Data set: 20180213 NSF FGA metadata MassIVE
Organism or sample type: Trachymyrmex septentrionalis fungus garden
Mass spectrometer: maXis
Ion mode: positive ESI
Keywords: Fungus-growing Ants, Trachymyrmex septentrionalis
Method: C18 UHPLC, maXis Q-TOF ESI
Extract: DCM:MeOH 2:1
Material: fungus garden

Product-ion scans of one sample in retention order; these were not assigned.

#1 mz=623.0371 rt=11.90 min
intense (> 30 %): 477.994 540.004 558.022 559.022 331.949 437.194 475.995 289.944 169.010 186.965

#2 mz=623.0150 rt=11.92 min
intense (> 30 %): 623.017 539.987 477.967 | moderate (5–30 %): 558.044 455.981 351.955 557.993 413.982 290.911 413.940

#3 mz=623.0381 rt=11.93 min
intense (> 30 %): 539.997 | moderate (5–30 %): 558.001 431.924 539.933 416.955 477.992 329.948 540.988 557.942 475.967

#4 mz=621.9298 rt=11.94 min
intense (> 30 %): 477.982 558.012 539.999 557.960 367.921 619.612 597.653 478.701 289.939 125.991

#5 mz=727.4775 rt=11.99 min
intense (> 30 %): 727.488 | faint (≤ 5 %): 724.877 457.333 725.046 725.518 224.005 701.039 642.378 685.435 432.252

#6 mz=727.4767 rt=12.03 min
intense (> 30 %): 727.484 | faint (≤ 5 %): 725.174 235.097 725.495 685.455 725.619 725.827 329.176 164.079 335.179

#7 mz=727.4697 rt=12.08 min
intense (> 30 %): 727.476 | faint (≤ 5 %): 685.420 642.412 185.018 725.140 129.984 189.162 461.205 685.380 725.449

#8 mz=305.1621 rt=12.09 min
intense (> 30 %): 305.159 | moderate (5–30 %): 206.085 303.145 | faint (≤ 5 %): 291.186 303.111

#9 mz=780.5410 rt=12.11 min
intense (> 30 %): 184.073 | moderate (5–30 %): 185.075 146.979 780.549 504.243 597.469 461.166 119.952 | faint (≤ 5 %): 125.002 439.224

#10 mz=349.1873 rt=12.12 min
intense (> 30 %): 347.163 213.028 | moderate (5–30 %): 291.078

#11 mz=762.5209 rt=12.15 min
intense (> 30 %): 621.503 164.012 599.503 599.547 762.511 184.078 622.487 | moderate (5–30 %): 719.507 120.970 439.253

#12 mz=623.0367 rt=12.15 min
intense (> 30 %): 539.977 540.042 455.972 477.967 557.960 475.963 393.990 456.012 558.038 393.958

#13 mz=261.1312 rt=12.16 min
intense (> 30 %): 217.126 165.029 142.052 259.142 150.094 203.137 135.102 236.871 152.096 175.065

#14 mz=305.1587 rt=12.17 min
intense (> 30 %): 258.077 221.101 246.076 122.049

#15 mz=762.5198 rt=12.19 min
intense (> 30 %): 184.076 163.984 762.528 621.515 575.521 164.008 120.948 599.517 621.454 719.492

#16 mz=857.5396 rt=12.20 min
intense (> 30 %): 283.019 | moderate (5–30 %): 575.505 282.944 597.512 284.019 282.902 575.384 597.469 280.011 576.532

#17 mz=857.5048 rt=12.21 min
intense (> 30 %): 283.023 | moderate (5–30 %): 575.501 282.959 857.512 284.025 | faint (≤ 5 %): 285.034 576.492 597.483 576.519 282.899

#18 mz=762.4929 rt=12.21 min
intense (> 30 %): 184.073 575.528 575.472 164.007 576.466 576.520 120.962 | moderate (5–30 %): 185.073 599.475 621.452

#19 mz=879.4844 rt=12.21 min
intense (> 30 %): 286.997 | moderate (5–30 %): 286.952 575.438 283.018 575.476 461.217 305.009 286.869 576.510 288.005

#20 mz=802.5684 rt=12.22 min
intense (> 30 %): 619.500 146.966 802.578 743.492 717.471 620.492 718.487 | moderate (5–30 %): 744.511 743.431 597.525

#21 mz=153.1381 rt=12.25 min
intense (> 30 %): 123.071 126.094 136.110 112.053 137.101 136.961 117.047 137.080 121.072 128.927

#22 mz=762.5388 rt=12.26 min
intense (> 30 %): 184.060 | moderate (5–30 %): 184.026 575.454 599.448 621.445 163.988 622.447 576.466 719.417 120.959

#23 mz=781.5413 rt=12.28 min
intense (> 30 %): 184.087 | moderate (5–30 %): 185.095 575.545 207.997 146.970 146.991 597.533 597.502 721.508 | faint (≤ 5 %): 183.986

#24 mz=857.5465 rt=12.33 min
intense (> 30 %): 283.014 | moderate (5–30 %): 282.917 575.478 372.693 97.099 781.271 216.877 762.534 802.556 165.084

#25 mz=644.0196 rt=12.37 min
intense (> 30 %): 494.703 218.883 349.068 473.761 538.658 407.008 499.974 435.665 582.850 133.026

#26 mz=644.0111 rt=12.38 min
intense (> 30 %): 250.883 500.770 236.056 284.904 266.875 574.348 158.083 268.894 451.405 116.958

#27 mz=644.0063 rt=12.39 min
intense (> 30 %): 644.003 | moderate (5–30 %): 563.532 337.029 109.102 291.267 188.905 261.945 268.879 195.037 394.799

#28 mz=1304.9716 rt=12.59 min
intense (> 30 %): 701.949 1304.969 703.958 711.938 | moderate (5–30 %): 702.961 713.953 683.953 721.939 717.017 704.961

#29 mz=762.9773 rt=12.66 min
intense (> 30 %): 677.962 721.958 602.018 695.977 739.966 | moderate (5–30 %): 539.998 637.961 705.976 678.966 721.880

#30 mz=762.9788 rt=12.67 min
intense (> 30 %): 677.960 721.956 602.021 695.982 | moderate (5–30 %): 739.968 678.970 519.998 502.003 540.022 722.990
